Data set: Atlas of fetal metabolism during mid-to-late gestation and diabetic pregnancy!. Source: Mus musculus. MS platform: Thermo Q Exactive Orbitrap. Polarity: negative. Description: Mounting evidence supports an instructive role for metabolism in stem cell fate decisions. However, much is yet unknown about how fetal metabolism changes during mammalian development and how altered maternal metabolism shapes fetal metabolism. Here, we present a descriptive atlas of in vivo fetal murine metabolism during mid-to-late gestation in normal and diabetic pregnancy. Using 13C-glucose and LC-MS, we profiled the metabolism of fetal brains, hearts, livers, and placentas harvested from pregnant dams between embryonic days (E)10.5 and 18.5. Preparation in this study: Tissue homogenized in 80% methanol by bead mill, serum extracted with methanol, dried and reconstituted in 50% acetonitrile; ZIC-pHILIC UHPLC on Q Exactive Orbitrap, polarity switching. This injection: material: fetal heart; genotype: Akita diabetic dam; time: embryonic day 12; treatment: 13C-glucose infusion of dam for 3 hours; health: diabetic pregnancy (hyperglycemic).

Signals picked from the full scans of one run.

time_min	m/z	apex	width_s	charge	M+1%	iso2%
0.55	166.0308	3.4e4	21	-	-	-
0.66	166.0809	1.0e4	41	-	-	-
0.66	178.0531	8.3e3	65	-	-	-
0.71	182.8978	3.4e4	50	-	-	-
0.77	426.1664	8.4e3	51	-	-	-
0.83	167.0524	2.8e4	41	-	-	-
0.88	182.9560	9.5e4	30	-	-	-
0.94	180.0700	9.8e3	40	-	-	-
0.94	183.0008	9.5e3	65	-	-	-
0.99	182.9962	3.3e4	27	-	-	-
0.99	166.0816	1.3e4	24	-	-	-
0.99	120.0399	1.2e4	44	-	-	-
0.99	184.9254	9.8e3	24	-	-	-
1.06	183.0287	6.2e4	27	-	-	-
1.06	185.0267	2.0e4	41	-	-	-
1.06	154.9458	1.1e4	44	-	-	-
1.06	83.0235	8.7e3	20	-	-	-
1.11	166.0765	3.9e4	54	-	-	-
1.11	166.0459	3.1e4	44	-	-	-
1.17	184.9369	1.7e4	13	-	-	-
1.28	182.8952	4.0e4	30	-	-	-
1.43	335.1513	2.2e5	28	-	-	-
1.43	311.1415	2.2e5	12	-	-	-
1.43	773.5303	1.5e5	12	-	-	-
1.48	401.1990	2.4e5	17	-	-	-
1.48	425.2558	2.1e5	33	-	-	-
1.48	337.3104	2.1e5	22	-	-	-
1.48	890.5523	1.8e5	31	-	-	-
1.48	309.2785	1.8e5	31	-	-	-
1.48	894.5835	1.6e5	36	-	-	-
1.52	333.1356	2.1e5	14	-	-	-
1.52	817.5384	2.0e5	19	-	-	-
1.52	353.3410	1.8e5	14	-	-	-
1.52	77.4766	1.4e5	19	-	-	-
1.57	310.3111	2.2e5	25	-	-	-
1.57	277.2164	2.2e5	19	-	-	-
1.57	325.2733	2.1e5	19	-	-	-
1.57	485.5619	2.1e5	14	-	-	-
1.57	91.2422	2.1e5	25	-	-	-
1.57	96.9578	1.8e5	14	-	-	-
1.61	315.2531	2.3e5	17	-	-	-
1.61	322.2379	2.2e5	19	-	-	-
1.61	341.2693	2.2e5	22	-	-	-
1.61	251.2004	2.1e5	17	-	-	-
1.61	328.1821	2.1e5	25	-	-	-
1.61	339.2660	1.5e5	22	-	-	-
1.61	195.1378	1.5e5	14	-	-	-
1.66	277.1432	2.2e5	19	-	-	-
1.66	871.2872	1.9e5	14	-	-	-
1.66	299.2214	1.9e5	19	-	-	-
1.66	269.1748	1.8e5	28	-	-	-
1.71	215.1640	2.2e5	19	-	-	-
1.71	225.1121	2.1e5	22	-	-	-
1.71	460.1597	1.9e5	17	-	-	-
1.71	460.3266	1.8e5	14	-	-	-
1.71	285.1328	1.8e5	22	-	-	-
1.71	273.1337	1.5e5	25	-	-	-
1.75	528.3080	2.2e5	17	-	-	-
1.75	596.7050	2.1e5	22	-	-	-
1.75	149.0228	2.0e5	22	-	-	-
1.75	323.2690	1.9e5	17	-	-	-
1.75	241.1069	1.6e5	22	-	-	-
1.80	255.1948	2.0e5	11	-	-	-
1.85	480.1512	2.4e5	11	-	-	-
1.85	558.2008	2.1e5	11	-	-	-
1.89	249.1124	2.3e5	11	-	-	-
1.89	201.1120	2.2e5	22	-	-	-
1.89	151.0385	1.9e5	35	-	-	-
1.89	156.1015	1.6e5	19	-	-	-
1.89	239.0913	1.3e5	23	-	-	-
1.94	183.1013	2.4e5	17	-	-	-
1.94	508.6574	2.2e5	19	-	-	-
1.94	391.8716	2.0e5	22	-	-	-
1.94	338.7692	1.9e5	14	-	-	-
1.94	145.1219	1.8e5	11	-	-	-
1.94	243.1227	1.8e5	19	-	-	-
1.94	245.1383	1.6e5	20	-	-	-
1.94	197.0806	1.1e5	17	-	-	-
1.99	229.1435	2.4e5	34	-	-	-
1.99	172.0965	2.2e5	15	-	-	-
1.99	205.1069	2.2e5	17	-	-	-
1.99	215.1277	2.0e5	17	-	-	-
1.99	385.1271	1.9e5	14	-	-	-
1.99	215.0912	1.7e5	11	-	-	-
1.99	306.0753	1.7e5	11	-	-	-
1.99	213.0759	1.5e5	11	-	-	-
2.03	188.0915	1.8e5	49	-	-	-
2.08	144.0439	9.8e4	18	-	-	-
2.13	193.0164	8.3e4	18	-	-	-
2.13	73.0278	6.3e4	15	-	-	-
2.18	103.0749	1.6e5	21	-	-	-
2.18	373.4459	1.5e5	27	-	-	-
2.18	206.0211	1.5e5	21	-	-	-
2.18	242.0061	1.5e5	15	-	-	-
2.18	665.2991	1.3e5	15	-	-	-
2.18	185.0440	5.3e4	44	-	-	-
2.23	160.0423	9.8e4	43	-	-	-
2.23	117.0178	7.4e4	18	-	-	-
2.23	560.6728	7.0e4	34	-	-	-
2.28	361.0448	8.4e4	50	-	-	-
